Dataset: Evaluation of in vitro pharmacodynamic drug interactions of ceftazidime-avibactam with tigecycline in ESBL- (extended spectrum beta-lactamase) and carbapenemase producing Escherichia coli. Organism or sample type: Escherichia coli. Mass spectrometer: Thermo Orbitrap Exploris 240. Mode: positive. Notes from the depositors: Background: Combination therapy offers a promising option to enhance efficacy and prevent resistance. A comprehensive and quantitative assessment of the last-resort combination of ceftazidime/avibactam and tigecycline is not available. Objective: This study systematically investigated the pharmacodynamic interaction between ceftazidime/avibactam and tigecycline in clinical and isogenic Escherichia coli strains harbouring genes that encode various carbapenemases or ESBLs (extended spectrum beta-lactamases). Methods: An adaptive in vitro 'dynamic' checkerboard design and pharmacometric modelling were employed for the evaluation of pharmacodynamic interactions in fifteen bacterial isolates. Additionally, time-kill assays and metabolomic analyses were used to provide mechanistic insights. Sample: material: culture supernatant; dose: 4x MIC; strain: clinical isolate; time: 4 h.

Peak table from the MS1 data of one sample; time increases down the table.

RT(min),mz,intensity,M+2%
11.39,451.2295,6.6e5,-
11.39,257.1494,6.3e5,-
11.39,398.2031,4.8e5,-
11.41,148.0603,3.8e6,-
11.41,241.0793,1.3e6,-
11.41,408.2219,8.0e5,-
11.41,417.2451,6.3e5,-
11.41,354.1149,5.8e5,-
11.42,118.0861,4.4e6,-
11.42,320.1449,5.8e5,-
11.42,501.2298,5.6e5,-
11.42,277.1268,5.1e5,-
11.42,374.1555,4.9e5,-
11.44,476.2822,5.7e6,4
11.44,312.1663,8.8e5,-
11.44,402.2456,7.6e5,-
11.44,156.0766,6.8e5,-
11.44,237.1344,5.9e5,-
11.45,403.2296,4.3e6,3
11.45,278.1529,1.2e6,-
11.45,256.1423,4.8e5,-
11.45,276.1189,4.7e5,-
11.47,356.1925,1.0e6,-
11.48,517.2246,7.6e5,-
11.48,600.2613,5.8e5,-
11.48,802.8433,5.8e5,-
11.48,644.3351,5.1e5,-
11.48,345.2129,5.0e5,-
11.50,485.2348,1.9e6,-
11.50,346.2273,1.1e6,-
11.50,373.2443,8.4e5,-
11.50,643.3518,6.2e5,-
11.50,260.2516,5.4e5,-
11.51,260.2056,2.7e6,-
11.51,542.2561,1.8e6,5
11.51,440.1658,8.7e5,-
11.51,564.2379,8.5e5,-
11.51,147.1126,8.4e5,-
11.51,296.1091,6.0e5,-
11.53,70.0650,3.5e6,-
11.53,472.2144,1.1e6,-
11.53,129.1020,8.6e5,-
11.53,74.0599,6.0e5,-
11.53,84.0806,5.8e5,-
11.53,601.7927,4.8e5,-
11.54,242.1861,5.3e6,-
11.54,519.3857,4.7e6,5
11.54,118.0861,4.1e6,-
11.54,261.1937,3.3e6,-
11.54,282.1784,2.3e6,-
11.54,602.3247,1.4e6,-
11.54,541.3675,1.1e6,-
11.54,65.0496,7.1e5,-
11.54,632.3352,7.0e5,-
11.54,259.1289,5.0e5,-
11.56,597.3344,4.9e6,6
11.56,86.0947,8.0e5,-
11.56,416.2612,6.2e5,-
11.56,418.2654,5.2e5,-
11.57,260.2037,1.6e6,-
11.57,554.3036,1.4e6,-
11.57,260.1846,8.6e5,-
11.57,260.2528,6.7e5,-
11.57,260.2108,5.5e5,-
11.59,810.3611,2.8e6,12
11.59,294.1669,1.4e6,-
11.59,379.2085,1.0e6,-
11.59,472.2873,5.9e5,-
11.59,832.3429,5.2e5,-
11.61,357.2492,1.3e6,-
11.61,630.2717,8.0e5,-
11.61,604.2813,6.7e5,-
11.62,205.0817,2.0e6,-
11.62,248.1240,1.0e6,-
11.62,302.1342,4.9e5,-
11.64,287.0637,9.1e5,-
11.65,271.0897,5.1e6,-
11.65,375.2235,4.4e6,-
11.65,497.2083,1.4e6,-
11.65,250.1053,1.3e6,-
11.65,74.0599,7.4e5,-
11.65,352.0628,7.2e5,-
11.65,519.1902,5.7e5,-
11.67,417.2452,2.7e6,-
11.67,471.7262,6.9e5,-
11.67,213.0868,6.8e5,-
11.67,594.7905,6.2e5,-
11.68,504.2769,2.9e6,4
11.68,497.2824,1.9e6,-
11.70,184.0731,1.3e6,-
11.70,350.1554,1.1e6,-
11.70,189.1344,5.3e5,-
11.70,867.3823,4.7e5,-
11.71,257.1605,8.9e5,-
11.71,346.2210,7.2e5,-
11.71,444.2813,5.2e5,-
11.71,588.4068,4.7e5,-
11.73,362.1554,1.7e6,-
11.73,573.2505,7.7e5,-
11.73,189.0868,7.3e5,-
11.73,361.2077,5.6e5,-
11.74,166.0860,4.8e6,-
11.74,295.0954,2.2e6,5
11.74,331.2335,1.9e6,-
11.74,553.2904,9.9e5,-
11.74,432.2811,4.9e5,-
11.74,294.7072,4.9e5,-
11.76,376.1711,9.8e5,-
11.76,373.1713,6.5e5,-
11.76,544.3194,5.0e5,-
11.78,299.0998,5.4e6,-
11.78,72.0806,3.2e6,-
11.78,416.1594,2.0e6,-
11.78,471.2919,1.7e6,-
11.78,203.1388,6.9e5,-
11.79,441.2086,5.3e5,-
11.82,138.0580,5.5e5,-
11.82,88.0391,5.4e5,-
11.82,634.3183,4.7e5,-
11.84,134.0446,1.5e6,-
11.84,274.1755,5.1e5,-
11.85,274.1949,7.5e5,-
11.85,460.2509,6.5e5,-
11.87,526.2976,7.7e5,-
11.87,178.0585,5.4e5,-
11.88,279.1561,1.4e6,-
11.88,280.1488,5.1e5,-
11.88,236.1220,4.9e5,-
11.90,294.1669,4.2e6,4
11.90,157.0735,2.3e6,-
11.90,275.1843,2.1e6,-
11.90,156.0806,1.5e6,60
11.90,70.0638,8.2e5,-
11.90,163.0710,6.6e5,-
11.90,115.0879,5.6e5,-
11.91,118.0860,3.9e6,-
11.91,156.0729,1.4e6,-
11.91,274.1775,9.0e5,-
11.91,821.4245,7.6e5,-
11.91,274.1987,7.4e5,-
11.91,170.0445,5.6e5,-
11.91,156.0505,5.1e5,-
11.93,235.1187,4.5e6,-
11.93,205.0817,3.6e6,-
11.93,175.1439,2.4e6,-
11.93,411.7183,1.8e6,-
11.93,254.1267,8.5e5,-
11.93,84.0803,7.2e5,-
11.93,187.0711,7.0e5,-
11.93,448.1822,5.5e5,-
11.93,407.2283,4.9e5,-
11.94,156.0815,1.3e6,13
11.94,375.2345,1.1e6,-
11.94,498.3030,5.3e5,-
11.94,95.0602,5.2e5,-
11.96,150.0581,3.1e6,-
11.98,411.2164,3.8e6,-
11.98,331.2335,9.2e5,-
11.98,414.2707,8.8e5,-
11.99,469.2763,1.2e6,-
11.99,513.3363,5.5e5,-
11.99,511.3342,4.9e5,-
12.01,491.3545,4.7e6,-
12.01,72.0806,3.4e6,-
12.01,247.1784,3.1e6,-
12.01,129.1020,1.6e6,-
12.01,84.0806,1.2e6,-
12.01,84.0791,8.5e5,-
12.01,228.1704,6.9e5,-
12.01,61.5456,6.3e5,-
12.02,166.0860,5.4e6,-
12.02,86.0963,5.2e6,-
12.02,118.0861,4.4e6,-
12.04,491.1980,6.1e5,-
12.05,362.1554,4.6e6,-
12.05,643.3397,1.8e6,-
12.05,532.2353,5.9e5,-
12.07,423.2234,9.7e5,-
12.07,479.2243,8.2e5,-
12.08,341.2179,1.7e6,-
12.10,299.0999,5.5e6,2
12.10,259.0922,1.8e6,-
12.10,574.3185,5.0e5,-
12.11,446.2604,1.1e6,-
12.11,187.0711,5.9e5,-
12.11,180.0766,5.6e5,-
12.13,303.2023,4.8e6,-
12.13,226.0820,3.9e6,-
12.13,182.0922,9.4e5,-
12.13,136.5893,5.4e5,-
12.16,86.0962,5.4e6,-
12.16,586.3184,5.3e5,-
12.17,317.2179,3.7e6,-
12.17,558.2508,6.9e5,-
12.19,150.0581,2.8e6,-
12.22,436.2077,2.0e6,-
12.22,328.1850,8.7e5,-
12.22,449.1873,6.6e5,-
12.22,193.0817,5.4e5,-
12.22,664.1151,4.7e5,-
12.24,274.1762,2.4e6,-
12.24,373.1713,1.3e6,-
12.24,274.1729,9.0e5,-
12.24,274.2024,5.7e5,-
12.25,296.1685,5.9e5,-
12.27,547.3666,4.5e6,3
12.27,400.2299,3.6e6,-
12.27,436.7095,7.5e5,-
12.27,68.5472,7.3e5,-
12.28,86.0962,5.4e6,-
12.28,100.0755,8.8e5,-
12.28,72.0794,8.7e5,-
12.28,175.1187,5.0e5,-
12.30,217.0817,1.7e6,-
12.30,257.0744,6.5e5,-
12.31,274.1996,9.1e5,-
12.33,322.1869,5.5e6,-
12.34,561.7797,7.9e5,-
12.34,310.1869,5.7e5,-
12.36,407.2285,4.6e6,-
12.36,695.3401,1.7e6,-
12.36,365.1849,1.1e6,-
12.36,421.1860,9.5e5,-
12.36,110.0711,6.5e5,-
12.36,345.2241,5.4e5,-
12.36,525.7692,5.3e5,-
12.37,343.2085,7.0e5,-
12.37,442.2403,6.4e5,-
12.37,74.0599,5.3e5,-
12.39,86.0963,5.2e6,-
12.39,460.3125,5.0e6,3
12.39,348.2318,9.8e5,-
12.41,150.0581,2.9e6,-
12.41,104.0704,2.5e6,-
12.41,226.1548,1.0e6,-
12.41,767.4029,9.2e5,9
12.41,136.5893,8.2e5,-
12.41,429.2451,7.7e5,-
12.41,388.2300,5.3e5,-
12.42,166.0860,5.1e6,-
12.42,266.1515,5.5e5,-
12.44,118.0861,3.8e6,-
12.44,227.1137,1.4e6,-
12.44,241.0817,1.1e6,-
12.44,542.2560,9.4e5,-
12.44,267.1580,9.3e5,-
12.44,161.1282,7.8e5,-
12.44,299.0845,7.2e5,-
12.45,362.1554,2.6e6,-
12.45,497.2587,7.5e5,-
12.45,84.0806,4.8e5,-
12.47,136.5893,5.2e6,-
12.47,278.6634,1.5e6,-
12.47,175.1187,1.3e6,-
12.47,137.0910,6.4e5,-
12.47,556.3194,4.9e5,-
12.47,70.0638,4.9e5,-
12.48,294.1807,4.7e6,-
12.48,150.0582,2.6e6,-
12.48,273.1686,1.6e6,-
12.50,246.1714,9.3e5,-
12.51,86.0962,4.9e6,-
12.51,378.1504,1.5e6,-
12.53,129.1020,7.1e5,-
12.53,382.1718,5.6e5,-
12.54,191.0660,1.0e6,-
12.54,420.2216,4.7e5,-
12.56,228.1704,4.3e6,-
12.56,247.1784,2.7e6,-
12.56,491.3545,1.8e6,-
12.56,72.0794,1.2e6,-
12.56,147.1126,1.1e6,-
12.56,268.1628,9.4e5,-
12.56,84.0806,5.8e5,-
12.56,61.5456,5.5e5,-
12.56,348.1398,5.3e5,-
12.56,490.2501,5.2e5,-
12.58,217.0817,1.7e6,-
12.58,303.2023,1.4e6,-
12.58,403.2295,9.6e5,-
12.58,494.3079,5.8e5,-
12.59,386.2395,7.2e5,-
12.59,317.2179,5.4e5,-
12.61,425.2615,4.2e6,-
12.61,400.2299,7.0e5,-
12.61,338.1929,5.9e5,-
12.61,414.2344,4.9e5,-
12.62,517.7720,1.3e6,-
12.62,562.2772,1.0e6,-
12.64,148.0603,8.8e5,-
12.64,373.1715,6.3e5,-
12.65,334.1794,1.5e6,-
12.65,157.1082,8.2e5,-
12.65,192.0865,6.7e5,-
12.65,415.2115,5.5e5,-
12.65,171.1490,5.3e5,-
12.67,188.1755,2.7e6,-
12.67,532.2669,7.8e5,-
12.68,395.2034,1.2e6,-
12.68,299.0999,6.3e5,-
12.68,519.2593,5.4e5,-
12.70,245.1130,5.6e5,-
12.70,456.7243,5.5e5,-
12.71,727.8877,6.8e5,-
12.71,247.1396,5.3e5,-
12.73,411.2234,5.7e6,3
12.73,375.2235,5.6e6,2
12.73,86.0963,4.8e6,-
12.73,329.1928,9.8e5,-
12.73,483.2431,6.8e5,-
12.75,386.1319,7.1e5,-
12.75,303.1119,5.5e5,-
12.76,226.1549,4.7e6,-
12.76,245.1628,2.1e6,-
12.78,122.5862,1.3e6,-
12.78,70.0638,1.2e6,-
12.78,506.2450,7.7e5,-
12.78,227.1389,5.4e5,-
12.78,769.3824,4.9e5,-
12.79,333.2129,4.9e6,-
12.79,407.1956,2.2e6,-
12.79,235.0924,1.7e6,-
12.79,385.1955,6.5e5,-
12.79,262.1394,6.5e5,-
12.79,590.7881,5.6e5,-
12.81,118.0861,3.8e6,-
12.81,421.1860,1.8e6,-
12.81,267.1085,1.2e6,6
12.81,219.1337,8.8e5,-
12.82,367.1973,1.4e6,-
12.82,532.2832,7.5e5,-
12.84,212.0665,6.3e5,-
12.84,393.1800,6.0e5,-
12.85,192.0865,5.0e5,-
12.87,258.1446,4.9e5,-
12.88,90.0548,1.7e6,-
12.88,245.0766,9.8e5,-
12.90,386.2144,1.8e6,-
12.90,374.2145,1.1e6,-
12.90,416.7479,6.5e5,-
12.92,310.1871,2.8e6,-
12.92,285.2031,1.2e6,-
12.92,227.1137,9.7e5,12
12.92,278.1530,6.4e5,-
12.93,175.1258,1.1e6,-
12.96,70.0650,4.2e6,-
12.96,197.1006,8.2e5,-
12.98,157.1082,1.6e6,-
12.98,130.0973,1.4e6,-
12.98,697.4526,1.3e6,-
12.98,355.2503,7.4e5,-
12.98,364.1347,7.0e5,-
12.98,180.1353,6.8e5,-
12.98,112.0868,6.1e5,-
12.98,512.2933,5.6e5,-
12.98,371.2121,4.8e5,-
12.99,86.0963,5.0e6,-
12.99,523.3416,3.6e6,4
13.01,90.0548,1.7e6,-
13.01,175.1111,7.1e5,-
13.01,175.1278,6.3e5,-
13.01,175.1515,6.3e5,-
13.01,175.1079,5.4e5,-
13.02,399.2381,2.1e6,5
13.02,175.1251,1.5e6,-
13.02,171.1490,7.8e5,-
13.04,86.0962,4.6e6,-
13.04,176.1159,3.8e6,-
13.04,118.0861,3.8e6,-
13.05,158.0922,5.0e6,-
13.05,375.2235,1.1e6,-
13.05,633.3379,5.2e5,-
13.07,416.2246,6.2e5,-
13.07,421.1860,5.4e5,-
13.09,72.0806,3.4e6,-
13.09,114.1024,1.1e6,-
13.09,285.0842,1.1e6,-
13.09,86.1065,5.1e5,-
13.10,86.0851,1.0e6,-
13.12,401.2140,5.5e5,-
13.15,332.1576,5.2e5,-
13.16,69.0697,1.5e6,-
13.16,86.1077,8.8e5,-
13.18,70.0649,2.6e6,-
13.18,87.0933,1.4e6,-
13.18,272.1714,1.3e6,-
13.18,104.1198,8.4e5,-
13.18,372.2237,5.9e5,-
13.19,303.1118,1.1e6,-
13.21,244.1653,4.1e6,-
13.21,147.1126,3.4e6,-
13.21,103.1253,4.8e5,-
13.21,475.2614,4.8e5,-
13.22,512.2819,1.1e6,-
13.22,213.0980,1.1e6,-
13.24,72.0806,2.6e6,-
13.25,346.2081,2.8e6,-
13.25,70.0650,2.8e6,-
13.25,84.0806,2.7e6,-
13.25,153.1327,1.8e6,-
